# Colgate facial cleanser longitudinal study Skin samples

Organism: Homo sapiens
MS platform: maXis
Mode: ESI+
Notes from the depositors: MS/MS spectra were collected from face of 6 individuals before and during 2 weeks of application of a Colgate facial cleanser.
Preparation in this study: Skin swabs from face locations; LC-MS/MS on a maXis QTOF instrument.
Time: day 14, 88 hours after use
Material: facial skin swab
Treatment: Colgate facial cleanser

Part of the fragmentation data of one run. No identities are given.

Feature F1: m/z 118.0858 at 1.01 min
pk 108.9621 14.8
pk 118.0849 100.0

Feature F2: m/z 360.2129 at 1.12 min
pk 148.1067 17.8
pk 163.0748 61.0
pk 185.1662 60.6
pk 213.1588 100.0
pk 214.1621 18.1
pk 229.1208 12.5
pk 233.1621 15.7
pk 240.0175 12.9
pk 243.1462 21.6
pk 247.0696 27.5
pk 247.1296 36.9
pk 288.8450 13.9
pk 295.1827 18.1
pk 307.0433 17.4
pk 317.1488 30.7
pk 331.2154 14.6
pk 332.2097 16.7
pk 360.2101 47.7

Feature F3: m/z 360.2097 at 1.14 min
pk 120.9603 24.7
pk 148.0562 21.5
pk 163.0759 16.0
pk 188.0663 17.0
pk 199.0939 20.1
pk 211.1437 16.7
pk 213.1582 100.0
pk 224.0168 17.0
pk 229.1496 30.6
pk 231.0924 20.1
pk 242.0058 15.6
pk 247.1316 23.3
pk 278.0355 20.1
pk 293.1009 25.0
pk 317.1429 13.9
pk 321.1093 20.1
pk 337.1378 14.9
pk 360.2144 44.1

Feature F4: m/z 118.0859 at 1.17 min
pk 95.0161 11.0
pk 118.0859 100.0

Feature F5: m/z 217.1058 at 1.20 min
pk 101.0517 36.6
pk 113.0603 20.2
pk 154.9874 10.1
pk 156.1093 28.0
pk 173.0813 25.7
pk 191.0537 24.9
pk 215.0198 14.0
pk 215.0484 19.5
pk 217.1046 100.0

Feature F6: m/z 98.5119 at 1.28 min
pk 90.9572 100.0

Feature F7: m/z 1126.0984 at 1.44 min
pk 118.0630 1.2
pk 159.0939 1.4
pk 188.0695 31.4
pk 189.0753 6.4
pk 203.0562 1.7
pk 205.0966 100.0
pk 206.0973 9.8
pk 207.0954 1.0
pk 276.0924 1.2
pk 585.4874 1.1
pk 677.9782 1.2
pk 790.0054 1.4
pk 922.0078 31.5
pk 923.0119 8.3

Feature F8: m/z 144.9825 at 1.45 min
pk 84.9659 7.9
pk 103.9579 19.1
pk 121.9655 95.2
pk 144.9802 100.0

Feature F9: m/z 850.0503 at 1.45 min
pk 222.9856 3.8
pk 236.9623 7.5
pk 248.9141 5.7
pk 299.9311 5.1
pk 339.9424 4.2
pk 348.9813 5.8
pk 359.9373 6.0
pk 431.9503 4.2
pk 451.9468 10.1
pk 471.9617 4.3
pk 543.9633 7.5
pk 546.1063 4.9
pk 563.9645 6.8
pk 655.9637 5.6
pk 675.9797 14.1
pk 807.9993 100.0
pk 808.9966 30.1
pk 850.0507 37.7

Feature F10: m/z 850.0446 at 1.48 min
pk 228.9074 3.6
pk 233.9813 4.0
pk 238.9518 3.8
pk 245.9349 4.7
pk 248.9152 11.4
pk 299.9377 3.9
pk 339.9352 4.0
pk 359.9399 4.1
pk 431.9451 3.9
pk 451.9604 5.7
pk 543.9538 5.6
pk 563.9612 4.5
pk 628.0042 3.6
pk 675.9854 14.9
pk 676.9880 4.6
pk 808.0006 100.0
pk 809.0041 9.2
pk 850.0452 37.7

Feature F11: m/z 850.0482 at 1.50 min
pk 228.9100 5.0
pk 283.0354 5.4
pk 299.9264 6.8
pk 317.2975 3.6
pk 319.9381 4.7
pk 359.9609 5.2
pk 389.0015 3.7
pk 429.9590 3.9
pk 431.9484 4.1
pk 432.9450 3.8
pk 433.9738 3.7
pk 451.9566 7.2
pk 461.9977 6.2
pk 563.9791 9.1
pk 675.9828 18.0
pk 807.9991 100.0
pk 809.0172 15.8
pk 850.0556 35.4

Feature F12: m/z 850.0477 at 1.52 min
pk 340.9225 4.9
pk 359.9549 4.5
pk 388.9968 4.8
pk 452.9398 3.9
pk 523.9414 4.1
pk 543.9357 4.5
pk 544.9883 5.2
pk 563.9614 7.2
pk 655.9711 3.9
pk 675.9926 22.1
pk 676.9905 5.2
pk 690.0328 5.4
pk 696.0007 9.1
pk 736.3373 4.2
pk 807.9974 100.0
pk 809.0085 26.4
pk 809.9970 8.4
pk 850.0467 35.8

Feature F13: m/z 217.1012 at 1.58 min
pk 110.0755 20.1
pk 115.9980 23.6
pk 131.9732 24.3
pk 144.0805 10.4
pk 151.1082 19.4
pk 158.0596 17.4
pk 165.9951 17.4
pk 198.1561 16.7
pk 199.0989 30.2
pk 204.1684 7.3
pk 211.0124 19.8
pk 217.1038 100.0

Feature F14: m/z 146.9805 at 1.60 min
pk 84.0460 15.9
pk 101.0605 19.7
pk 102.0530 13.4
pk 123.9622 50.7
pk 146.9806 100.0

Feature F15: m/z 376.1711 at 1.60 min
pk 84.0407 8.9
pk 132.1028 21.5
pk 150.0614 16.8
pk 181.0616 40.7
pk 187.1072 10.0
pk 195.1210 9.5
pk 197.1247 9.5
pk 199.0703 18.1
pk 217.0802 83.9
pk 218.0821 8.6
pk 227.1634 8.4
pk 229.1208 9.9
pk 245.0769 100.0
pk 330.1765 7.7
pk 355.1869 13.3
pk 358.1528 14.8
pk 360.1602 10.2
pk 370.1168 9.7

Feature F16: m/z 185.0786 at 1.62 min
pk 99.9672 11.6
pk 126.9666 6.6
pk 142.9652 8.0
pk 148.9585 7.3
pk 152.0237 5.8
pk 163.1227 8.4
pk 167.1387 4.2
pk 167.1556 7.1
pk 170.0552 10.7
pk 185.0794 100.0

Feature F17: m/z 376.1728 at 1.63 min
pk 132.1027 22.9
pk 146.9818 11.4
pk 150.0576 13.3
pk 154.0460 11.8
pk 181.0593 14.3
pk 185.1020 14.5
pk 197.1051 16.0
pk 199.0777 15.4
pk 201.1270 23.0
pk 217.0817 62.5
pk 229.1183 37.3
pk 243.1344 11.8
pk 245.0772 100.0
pk 281.1057 11.2
pk 295.1492 12.0
pk 331.1732 10.1
pk 333.1745 10.3
pk 376.1694 53.9

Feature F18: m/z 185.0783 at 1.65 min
pk 98.0606 17.6
pk 102.9704 18.2
pk 111.9661 11.7
pk 131.9751 14.8
pk 140.1119 16.5
pk 160.9703 9.5
pk 163.1096 14.0
pk 167.1390 16.2
pk 170.1032 20.7
pk 185.0798 100.0

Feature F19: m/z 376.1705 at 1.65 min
pk 102.0630 9.0
pk 147.0726 11.0
pk 164.0120 9.3
pk 171.0731 10.9
pk 183.1099 11.5
pk 197.1321 9.6
pk 199.1443 9.0
pk 217.0815 40.6
pk 229.1119 16.5
pk 233.1337 9.0
pk 243.1348 18.2
pk 245.0764 100.0
pk 252.0803 10.0
pk 259.1466 8.7
pk 261.1504 27.8
pk 281.1068 11.0
pk 294.0706 10.3
pk 376.1686 39.6

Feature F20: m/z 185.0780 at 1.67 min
pk 142.9610 22.4
pk 161.9713 10.1
pk 167.1077 15.8
pk 167.1432 18.3
pk 168.0316 18.9
pk 169.0871 25.6
pk 170.0569 21.4
pk 175.1123 19.6
pk 181.9543 23.3
pk 183.0548 9.5
pk 185.0764 100.0

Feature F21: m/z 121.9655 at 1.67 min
pk 80.9452 14.0
pk 94.0635 10.3
pk 121.9650 100.0

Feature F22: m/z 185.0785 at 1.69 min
pk 121.0992 1.8
pk 132.9677 10.1
pk 135.9947 11.2
pk 149.0953 6.7
pk 153.0447 6.0
pk 163.1192 5.3
pk 167.1388 5.6
pk 170.0566 4.0
pk 179.9775 11.2
pk 185.0775 100.0

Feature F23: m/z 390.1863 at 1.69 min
pk 86.0930 18.6
pk 102.0515 44.9
pk 111.0467 18.6
pk 132.1007 48.8
pk 169.1243 35.1
pk 214.0919 20.3
pk 240.0993 24.2
pk 241.0870 100.0
pk 259.0800 40.0
pk 271.2127 21.4
pk 281.1651 23.9
pk 327.1623 20.0
pk 347.1451 25.6
pk 355.1669 30.9
pk 371.1975 32.3
pk 372.1724 84.2
pk 373.1868 60.0
pk 390.1891 74.4

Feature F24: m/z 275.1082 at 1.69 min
pk 116.0779 30.3
pk 142.9970 14.0
pk 159.0906 19.1
pk 179.0590 23.4
pk 182.0860 14.6
pk 186.1145 18.6
pk 188.0717 10.3
pk 190.9725 4.9
pk 205.0973 14.6
pk 219.0546 14.3
pk 220.0548 14.9
pk 229.9939 10.9
pk 232.1147 10.6
pk 251.9869 15.4
pk 257.2068 15.7
pk 273.1604 12.6
pk 275.1089 100.0

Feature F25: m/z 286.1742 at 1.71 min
pk 85.1001 22.9
pk 117.0656 14.0
pk 127.0852 42.8
pk 132.0996 13.3
pk 155.0800 100.0
pk 173.0909 15.6
pk 177.1596 23.5
pk 207.0972 15.9
pk 217.0784 15.9
pk 226.2221 16.8
pk 229.1534 10.5
pk 233.1207 24.4
pk 233.1494 14.3
pk 237.0691 20.0
pk 240.1786 20.9
pk 241.1578 10.2
pk 249.1870 10.8
pk 269.1804 15.6

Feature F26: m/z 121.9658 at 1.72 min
pk 108.9563 19.6
pk 121.9664 100.0

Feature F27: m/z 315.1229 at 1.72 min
pk 105.0319 29.1
pk 117.0719 25.9
pk 129.1041 22.5
pk 149.0604 100.0
pk 150.0638 35.9
pk 152.0588 13.1
pk 169.1318 30.9
pk 173.1278 32.8
pk 175.1152 31.6
pk 201.0575 15.9
pk 201.1150 16.2
pk 211.2591 3.4
pk 213.1191 17.5
pk 235.0318 12.5
pk 249.1095 5.6
pk 298.1781 15.3
pk 299.1175 26.2
pk 315.1184 18.4

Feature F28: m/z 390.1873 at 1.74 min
pk 132.1011 100.0
pk 149.0220 30.9
pk 157.0925 19.9
pk 168.0669 24.0
pk 171.1145 18.0
pk 195.0741 28.1
pk 213.0833 38.5
pk 230.1639 22.4
pk 231.0939 28.4
pk 231.1700 18.3
pk 241.0813 40.7
pk 242.0885 32.5
pk 243.1373 23.7
pk 258.1257 17.7
pk 259.0934 42.0
pk 366.1719 19.2
pk 372.1823 59.0
pk 385.1835 21.4

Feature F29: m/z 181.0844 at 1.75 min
pk 97.9690 12.6
pk 137.1288 20.7
pk 141.9633 7.8
pk 145.0856 19.0
pk 159.9665 59.2
pk 163.0344 11.5
pk 165.0900 11.5
pk 177.9678 4.0
pk 181.0818 100.0

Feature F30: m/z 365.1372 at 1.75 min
pk 186.9123 16.4
pk 217.1378 32.8
pk 219.0975 26.9
pk 223.1547 27.9
pk 265.1418 26.9
pk 274.1757 35.3
pk 295.1351 14.4
pk 302.1526 16.9
pk 313.2525 26.9
pk 319.1616 37.8
pk 329.0634 21.9
pk 330.1876 18.4
pk 339.1863 20.9
pk 342.1783 32.3
pk 345.2050 27.4
pk 348.1609 32.8
pk 362.2194 17.9
pk 365.1318 100.0

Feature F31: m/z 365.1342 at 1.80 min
pk 120.0793 36.6
pk 133.0611 78.6
pk 147.0730 46.4
pk 148.1152 46.4
pk 167.0659 43.8
pk 201.0810 29.5
pk 203.1830 21.4
pk 245.1286 100.0
pk 246.1283 47.3
pk 265.0567 42.0
pk 267.1366 19.6
pk 309.1543 51.8
pk 311.1894 35.7
pk 319.0390 32.2
pk 337.2007 52.7
pk 346.0627 46.4
pk 361.1967 32.2
pk 363.1626 29.5

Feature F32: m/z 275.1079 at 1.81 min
pk 147.0434 10.3
pk 166.9788 11.9
pk 170.1084 9.2
pk 175.0419 11.9
pk 176.0890 8.8
pk 196.1419 10.8
pk 197.0759 8.1
pk 202.0797 2.5
pk 206.1031 12.5
pk 218.1076 7.0
pk 233.9849 6.9
pk 254.1315 14.4
pk 256.1621 9.4
pk 259.0824 6.9
pk 259.1413 13.0
pk 275.1060 100.0

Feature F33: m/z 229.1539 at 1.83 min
pk 81.0713 11.7
pk 116.0686 41.7
pk 158.9081 9.2
pk 170.0589 12.7
pk 171.1101 11.4
pk 183.1117 8.7
pk 211.1071 11.2
pk 229.1516 100.0

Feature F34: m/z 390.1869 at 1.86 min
pk 85.0424 19.0
pk 116.0727 17.5
pk 132.1012 100.0
pk 147.1152 19.3
pk 149.0201 30.4
pk 184.1114 21.9
pk 214.0137 22.8
pk 238.0032 15.5
pk 241.0780 19.9
pk 251.0877 17.0
pk 259.0882 88.9
pk 266.1235 17.2
pk 291.0821 16.1
pk 317.1960 19.0
pk 371.2269 18.1
pk 372.1918 20.2
pk 373.1795 28.4
pk 390.1898 67.8

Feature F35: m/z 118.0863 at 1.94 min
pk 96.5312 20.5
pk 118.0869 100.0

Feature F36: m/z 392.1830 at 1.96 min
pk 120.0806 24.1
pk 177.0780 18.7
pk 187.0290 21.1
pk 199.1109 17.8
pk 227.0916 23.0
pk 244.1266 14.9
pk 245.1106 89.5
pk 247.1404 20.0
pk 259.0900 13.8
pk 262.1487 14.1
pk 307.1593 14.6
pk 324.1278 14.3
pk 327.1555 22.2
pk 329.1805 13.5
pk 347.1938 15.4
pk 370.1884 15.1
pk 371.1927 14.6
pk 392.1796 100.0

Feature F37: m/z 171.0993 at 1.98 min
pk 107.9604 15.6
pk 131.9728 14.4
pk 171.1005 100.0

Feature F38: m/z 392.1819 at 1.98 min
pk 129.0988 20.2
pk 149.0245 49.6
pk 161.0817 18.4
pk 176.0912 20.2
pk 185.1688 19.9
pk 218.1422 19.3
pk 224.1025 17.3
pk 227.1035 21.3
pk 242.1231 17.6
pk 244.1314 28.5
pk 245.1128 88.2
pk 246.1111 30.0
pk 279.1418 25.1
pk 326.6891 17.3
pk 383.6972 18.2
pk 390.1830 31.1
pk 390.2155 21.9
pk 392.1854 100.0

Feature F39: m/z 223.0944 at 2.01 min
pk 151.0387 9.8
pk 159.9403 11.2
pk 223.0963 100.0

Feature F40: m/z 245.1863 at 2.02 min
pk 129.0980 2.9
pk 131.1171 10.6
pk 147.1147 9.0
pk 185.0740 10.8
pk 187.0967 15.7
pk 199.1854 6.2
pk 200.1849 1.9
pk 207.1222 13.3
pk 245.1832 100.0

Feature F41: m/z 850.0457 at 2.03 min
pk 234.9694 4.8
pk 235.1450 3.6
pk 288.0014 3.6
pk 297.9263 7.4
pk 304.9135 3.7
pk 318.9284 3.5
pk 319.9178 3.9
pk 346.1164 3.3
pk 429.9417 3.4
pk 514.8579 3.6
pk 543.9594 12.6
pk 563.9658 10.9
pk 675.9810 9.6
pk 676.9783 4.7
pk 807.9972 100.0
pk 809.0057 15.8
pk 809.9969 4.6
pk 850.0474 35.0

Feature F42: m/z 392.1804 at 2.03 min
pk 106.0514 10.4
pk 120.0796 10.2
pk 123.0479 9.1
pk 148.0637 14.6
pk 149.0203 10.2
pk 156.0473 15.0
pk 157.1708 11.0
pk 186.1605 9.3
pk 227.1098 9.5
pk 244.1290 21.0
pk 245.1153 85.1
pk 247.1484 22.9
pk 258.1479 18.0
pk 307.1357 9.3
pk 325.2154 13.3
pk 327.1730 10.0
pk 390.2217 10.2
pk 392.1826 100.0

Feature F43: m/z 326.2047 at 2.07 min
pk 84.0461 15.1
pk 116.0686 14.0
pk 125.0962 21.9
pk 164.1027 13.7
pk 183.1455 13.4
pk 185.1690 13.2
pk 211.1411 52.4
pk 212.0079 14.8
pk 213.1249 39.2
pk 215.1170 14.8
pk 230.1140 20.7
pk 265.1016 13.7
pk 279.1663 23.0
pk 280.9397 19.3
pk 284.0262 13.4
pk 285.2764 15.7
pk 297.1653 27.4
pk 326.2023 100.0

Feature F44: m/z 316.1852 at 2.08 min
pk 96.0864 10.9
pk 116.0725 100.0
pk 119.0437 11.4
pk 138.0633 9.7
pk 149.0622 31.4
pk 159.1053 9.2
pk 170.0820 9.2
pk 173.1291 35.8
pk 174.1338 10.0
pk 185.1650 10.9
pk 187.1031 17.7
pk 190.0950 11.9
pk 199.1472 10.9
pk 201.1258 50.1
pk 202.1275 11.9
pk 217.2049 10.7
pk 270.1767 10.4
pk 273.1746 9.2

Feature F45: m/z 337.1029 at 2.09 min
pk 84.9633 5.6
pk 129.1017 9.2
pk 179.1181 6.8
pk 189.1252 5.6
pk 205.0935 6.2
pk 215.1339 5.2
pk 220.0982 7.5
pk 222.0825 5.4
pk 242.1487 7.6
pk 243.1369 5.3
pk 247.1391 6.6
pk 248.1478 6.2
pk 277.0997 6.1
pk 286.0787 6.6
pk 308.1691 7.3
pk 314.2117 6.1
pk 329.1871 7.2
pk 337.1073 100.0

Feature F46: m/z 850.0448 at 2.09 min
pk 181.0974 4.7
pk 227.9199 8.6
pk 245.9371 7.3
pk 248.9190 5.5
pk 274.9808 4.7
pk 320.9095 4.9
pk 359.9552 4.5
pk 383.9482 4.5
pk 431.9473 9.2
pk 563.9744 6.8
pk 635.9741 4.8
pk 636.0090 7.2
pk 675.9761 16.8
pk 677.0029 7.1
pk 696.0165 6.0
pk 808.0059 100.0
pk 809.0262 10.4
pk 850.0439 38.5

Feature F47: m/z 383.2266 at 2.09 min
pk 86.0945 19.3
pk 142.9480 14.5
pk 155.0773 29.5
pk 191.0701 25.2
pk 199.0655 23.2
pk 209.0748 17.1
pk 217.0844 14.8
pk 235.0491 20.9
pk 240.1709 31.8
pk 253.1208 18.3
pk 268.1625 55.2
pk 269.1637 30.0
pk 286.1709 17.6
pk 295.0135 17.1
pk 305.1169 15.3
pk 325.1965 21.9
pk 374.7007 19.6
pk 383.2317 100.0

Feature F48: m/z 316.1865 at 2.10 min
pk 95.0511 16.6
pk 116.0720 31.2
pk 117.0800 17.5
pk 133.0903 23.7
pk 149.0588 100.0
pk 173.1242 57.1
pk 175.1519 14.0
pk 183.1144 15.3
pk 187.1050 37.1
pk 201.1217 47.2
pk 227.1738 12.9
pk 235.9679 12.5
pk 255.1105 15.7
pk 281.1065 13.6
pk 284.1482 15.9
pk 297.1728 15.1
pk 300.0693 14.7
pk 316.1896 16.4

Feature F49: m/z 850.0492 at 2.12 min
pk 172.0811 4.3
pk 175.9835 3.8
pk 189.9369 4.1
pk 319.9306 4.9
pk 359.9423 11.3
pk 392.9454 4.2
pk 399.2279 5.4
pk 451.9483 6.3
pk 461.9851 4.0
pk 498.5420 4.7
pk 543.9556 10.4
pk 563.9664 4.2
pk 647.3636 4.3
pk 655.9655 6.0
pk 675.9816 8.9
pk 808.0032 100.0
pk 809.0074 23.5
pk 850.0485 47.4

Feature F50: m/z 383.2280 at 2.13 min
pk 110.0712 10.2
pk 113.0420 9.5
pk 127.0853 15.8
pk 147.0768 14.3
pk 155.0814 29.0
pk 156.0754 12.3
pk 159.0290 9.9
pk 164.9297 9.5
pk 229.1569 31.7
pk 240.1749 14.6
pk 268.1602 80.9
pk 295.1827 13.1
pk 302.1649 11.1
pk 313.1121 13.8
pk 346.1017 10.2
pk 363.1849 10.1
pk 381.1596 11.9
pk 383.2243 100.0

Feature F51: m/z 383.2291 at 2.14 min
pk 120.0793 9.4
pk 128.0897 9.1
pk 155.0789 17.9
pk 156.0868 10.8
pk 158.0983 7.8
pk 183.1439 8.5
pk 213.1231 11.9
pk 219.1311 7.7
pk 229.1475 11.5
pk 232.9955 9.4
pk 252.0499 7.9
pk 252.1279 11.9
pk 268.1669 86.1
pk 269.1580 8.7
pk 286.1720 9.9
pk 313.2019 7.9
pk 349.2256 8.2
pk 383.2269 100.0

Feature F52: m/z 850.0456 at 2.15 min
pk 221.9562 4.6
pk 236.9595 5.3
pk 241.9426 4.8
pk 298.9454 3.9
pk 299.9244 5.6
pk 319.9274 6.7
pk 392.1862 6.1
pk 407.0945 3.9
pk 523.9434 4.5
pk 530.6566 4.5
pk 563.9734 4.9
pk 655.9888 4.5
pk 675.9904 16.9
pk 676.9668 5.6
pk 695.9945 5.5
pk 808.0010 100.0
pk 808.9946 15.8
pk 850.0499 37.4

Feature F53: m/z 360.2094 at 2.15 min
pk 116.0727 36.4
pk 118.0912 92.7
pk 132.1013 66.8
pk 176.0956 34.0
pk 181.0493 70.0
pk 183.1125 100.0
pk 200.1404 30.0
pk 201.1279 73.3
pk 211.1095 59.1
pk 213.1253 73.3
pk 215.1406 38.1
pk 229.1144 67.6
pk 232.1520 40.9
pk 243.1356 36.0
pk 245.1349 93.1
pk 342.2022 85.8
pk 358.2043 48.2
pk 360.2055 99.2

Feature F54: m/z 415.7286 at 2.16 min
pk 136.0743 22.2
pk 143.1174 100.0
pk 171.1113 98.0
pk 172.1171 30.2
pk 175.1193 40.8
pk 176.1200 36.3
pk 218.1258 22.2
pk 226.1118 23.2
pk 233.1264 42.1
pk 261.1317 45.3
pk 265.1578 40.8
pk 266.1516 29.6
pk 268.1417 51.5
pk 330.6820 33.8
pk 331.1717 23.8
pk 383.2058 41.8
pk 400.2249 88.1
pk 414.1688 23.8

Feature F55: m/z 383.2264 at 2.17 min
pk 127.0911 12.0
pk 155.0860 17.3
pk 173.1368 9.7
pk 183.1671 11.2
pk 213.1246 10.9
pk 216.1423 10.1
pk 229.1607 39.8
pk 233.1491 10.2
pk 234.1251 9.0
pk 240.1695 31.3
pk 268.1664 39.0
pk 271.0862 9.3
pk 286.1679 8.6
pk 287.1801 8.3
pk 332.2227 8.5
pk 338.1721 12.3
pk 342.0857 9.0
pk 383.2267 100.0

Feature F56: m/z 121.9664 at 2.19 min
pk 121.0408 15.8
pk 121.9648 100.0
pk 122.0158 27.6
pk 122.0602 20.1

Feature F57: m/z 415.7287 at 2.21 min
pk 143.1163 50.6
pk 156.0760 14.6
pk 171.1141 100.0
pk 205.0487 16.6
pk 205.0948 16.6
pk 215.1437 15.1
pk 233.1272 20.2
pk 234.1241 28.2
pk 261.1187 19.1
pk 268.1120 17.1
pk 284.1568 24.4
pk 286.1584 26.2
pk 300.1544 25.2
pk 330.6756 27.0
pk 383.2057 28.0
pk 397.2117 19.1
pk 400.2297 26.0
pk 414.1736 15.9

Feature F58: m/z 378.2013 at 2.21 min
pk 115.0496 49.7
pk 127.0863 30.9
pk 129.0658 33.7
pk 166.0608 73.0
pk 200.1320 33.2
pk 215.1371 58.6
pk 227.0963 34.8
pk 233.1290 56.9
pk 247.1198 32.6
pk 251.0584 34.8
pk 252.1642 35.9
pk 262.1302 33.2
pk 275.1073 28.2
pk 289.1415 32.6
pk 317.0604 29.8
pk 318.2293 100.0
pk 360.1512 29.3
pk 376.1919 32.6

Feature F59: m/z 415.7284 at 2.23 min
pk 143.1173 48.7
pk 166.0639 12.6
pk 171.0860 12.5
pk 171.1135 70.6
pk 175.1197 29.9
pk 192.1130 21.9
pk 226.1158 29.4
pk 233.1249 42.9
pk 261.1220 35.9
pk 262.1344 12.5
pk 286.1601 12.6
pk 303.1835 13.7
pk 330.6833 33.7
pk 331.1887 24.4
pk 342.1360 11.3
pk 383.2046 21.9
pk 400.2274 100.0
pk 401.2240 11.6

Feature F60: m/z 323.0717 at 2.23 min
pk 86.0974 14.0
pk 104.9828 13.2
pk 130.0505 11.5
pk 153.9790 10.9
pk 189.0932 13.6
pk 194.0396 27.4
pk 195.0116 17.2
pk 201.0617 13.2
pk 249.0524 14.7
pk 250.0502 14.7
pk 261.0427 10.9
pk 266.1785 10.9
pk 269.1424 10.4
pk 277.0710 11.1
pk 277.1553 9.4
pk 283.2878 12.3
pk 321.2066 11.5
pk 323.0735 100.0

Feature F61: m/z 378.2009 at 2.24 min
pk 112.0750 11.7
pk 129.1048 10.4
pk 150.0594 14.1
pk 215.1395 23.1
pk 235.1419 14.6
pk 240.0160 9.1
pk 241.1462 10.1
pk 243.0721 16.0
pk 251.0687 10.3
pk 259.0219 9.5
pk 261.1216 24.5
pk 263.1396 29.5
pk 285.1215 10.4
pk 309.1736 9.9
pk 337.0738 9.8
pk 355.1901 14.3
pk 359.3136 9.5
pk 378.1963 100.0

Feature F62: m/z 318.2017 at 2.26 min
pk 86.0980 21.5
pk 115.0405 20.3
pk 125.0699 22.7
pk 132.0963 21.5
pk 159.1070 21.5
pk 173.1281 58.3
pk 184.0994 24.8
pk 187.1072 89.3
pk 194.0533 36.2
pk 195.0630 31.6
pk 197.0851 42.0
pk 209.0770 55.5
pk 227.0903 35.6
pk 236.0646 26.1
pk 251.0945 25.1
pk 253.0963 21.8
pk 263.1144 25.5
pk 281.1010 100.0

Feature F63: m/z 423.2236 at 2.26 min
pk 86.0988 24.7
pk 111.0581 10.9
pk 177.0824 9.0
pk 183.0930 8.2
pk 197.0773 9.0
pk 208.0955 9.2
pk 213.1165 12.2
pk 233.0672 11.1
pk 242.1512 100.0
pk 247.1066 15.6
pk 253.1201 10.7
pk 287.0945 9.4
pk 292.1288 11.4
pk 310.1458 9.7
pk 351.0762 13.6
pk 405.2091 11.6
pk 406.2002 12.6
pk 423.2229 58.8

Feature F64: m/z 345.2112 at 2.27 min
pk 153.0566 19.6
pk 164.0795 19.8
pk 167.0915 23.7
pk 169.0966 21.2
pk 176.0771 19.3
pk 181.0882 22.1
pk 185.0812 100.0
pk 187.1076 47.2
pk 214.1129 37.7
pk 215.1021 91.9
pk 229.1153 22.4
pk 238.0586 19.3
pk 247.1482 23.5
pk 276.1282 20.7
pk 296.2031 20.1
pk 327.1971 49.4
pk 328.1942 40.2
pk 345.2091 78.2

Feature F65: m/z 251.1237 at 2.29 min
pk 88.0412 13.9
pk 120.0799 24.4
pk 178.9259 13.0
pk 191.0725 10.0
pk 191.1015 16.2
pk 193.0568 11.9
pk 209.0895 18.5
pk 217.1897 8.9
pk 224.1719 10.5
pk 227.1109 17.8
pk 230.0007 14.6
pk 230.1454 7.5
pk 233.0780 12.1
pk 235.1217 15.8
pk 238.1768 8.7
pk 244.1302 9.4
pk 251.1249 100.0

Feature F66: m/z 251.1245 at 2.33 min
pk 110.0774 9.4
pk 114.0612 7.7
pk 120.0796 20.1
pk 139.0897 9.4
pk 152.0649 4.8
pk 169.1053 11.4
pk 183.1057 9.7
pk 187.0942 4.0
pk 193.1322 10.9
pk 197.1804 7.7
pk 199.1075 4.9
pk 207.1169 5.3
pk 207.9781 8.6
pk 227.1029 7.2
pk 233.0781 5.2
pk 234.1413 5.1
pk 249.1745 11.9
pk 251.1254 100.0

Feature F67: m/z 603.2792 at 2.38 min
pk 111.0789 11.9
pk 147.0741 15.4
pk 171.0746 33.9
pk 183.1533 30.9
pk 200.0578 10.3
pk 211.1420 31.7
pk 243.0428 11.0
pk 243.1315 9.6
pk 261.1656 9.2
pk 288.9706 11.5
pk 303.1250 10.5
pk 341.1948 10.5
pk 357.2120 100.0
pk 358.2131 43.1
pk 457.1967 10.9
pk 457.2205 10.1
pk 469.1528 9.4
pk 603.2784 67.1

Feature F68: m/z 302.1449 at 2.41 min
pk 101.0728 17.2
pk 107.0882 25.6
pk 130.0500 52.8
pk 141.0873 16.4
pk 149.0954 35.6
pk 159.0916 19.6
pk 171.0753 62.4
pk 172.0798 38.8
pk 173.1219 24.4
pk 183.1476 32.8
pk 213.1789 20.4
pk 247.0786 20.4
pk 248.1327 28.8
pk 260.1602 29.2
pk 269.1426 20.0
pk 283.2254 29.2
pk 285.1250 100.0
pk 300.1204 16.8

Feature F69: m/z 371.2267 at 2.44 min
pk 129.0518 18.4
pk 130.0830 5.6
pk 133.0837 25.0
pk 172.9565 6.2
pk 177.1100 29.0
pk 181.0400 5.3
pk 185.1649 6.9
pk 211.0916 5.8
pk 213.1590 5.5
pk 242.1467 6.5
pk 251.1116 5.3
pk 258.1591 5.5
pk 261.1203 6.0
pk 274.1865 5.2
pk 288.1139 5.4
pk 355.2237 6.2
pk 369.2330 7.0
pk 371.2253 100.0

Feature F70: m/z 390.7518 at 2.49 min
pk 169.1327 13.5
pk 170.1318 5.9
pk 185.1638 100.0
pk 186.1620 9.6
pk 197.1269 7.7
pk 198.1160 9.3
pk 213.1592 85.4
pk 214.1600 19.1
pk 226.1156 13.8
pk 239.1486 7.5
pk 257.1586 15.8
pk 258.1423 20.8
pk 275.1791 5.8
pk 285.1731 10.7
pk 337.1960 5.4
pk 354.2138 5.5
pk 372.2235 36.0
pk 373.2311 8.6

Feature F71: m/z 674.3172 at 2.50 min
pk 183.1166 15.1
pk 183.1456 45.3
pk 207.1030 17.8
pk 214.1511 16.9
pk 215.1354 20.7
pk 218.1073 25.8
pk 247.0771 23.8
pk 249.1086 21.1
pk 251.1763 15.8
pk 285.0108 19.3
pk 331.1888 17.8
pk 339.2059 18.2
pk 344.1264 44.0
pk 345.1378 15.1
pk 398.2034 15.8
pk 428.2454 69.8
pk 429.2513 24.9
pk 674.3179 100.0

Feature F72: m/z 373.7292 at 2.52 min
pk 132.1021 41.9
pk 156.0825 9.0
pk 171.0999 12.1
pk 175.1182 18.1
pk 185.1655 100.0
pk 186.1689 34.9
pk 213.1554 27.6
pk 224.1407 11.5
pk 233.1280 32.1
pk 235.1301 19.5
pk 242.1484 9.3
pk 261.1216 35.5
pk 263.1388 17.5
pk 274.1850 21.6
pk 326.9724 10.1
pk 329.1835 13.9
pk 355.2258 22.4
pk 356.2220 42.0

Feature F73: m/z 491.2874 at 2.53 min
pk 116.0745 3.6
pk 130.0560 3.6
pk 180.0636 4.3
pk 185.1640 6.2
pk 197.1289 8.9
pk 204.0279 4.1
pk 215.1375 4.0
pk 226.1664 4.4
pk 243.1370 10.2
pk 251.1623 4.0
pk 261.1293 4.3
pk 279.1344 100.0
pk 280.1400 23.3
pk 281.1393 5.7
pk 324.1643 4.0
pk 324.1879 8.8
pk 409.1765 5.1
pk 491.2812 14.5

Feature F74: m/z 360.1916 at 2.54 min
pk 75.0657 8.6
pk 86.0979 10.4
pk 116.0719 8.8
pk 120.0839 8.7
pk 132.1008 9.9
pk 163.0746 10.4
pk 188.0730 9.7
pk 212.0904 9.9
pk 213.1205 81.8
pk 217.1298 21.9
pk 223.0786 8.9
pk 229.1183 14.7
pk 229.1514 11.0
pk 245.1270 100.0
pk 246.1483 14.9
pk 330.1421 8.8
pk 342.1988 9.3
pk 360.1909 97.9
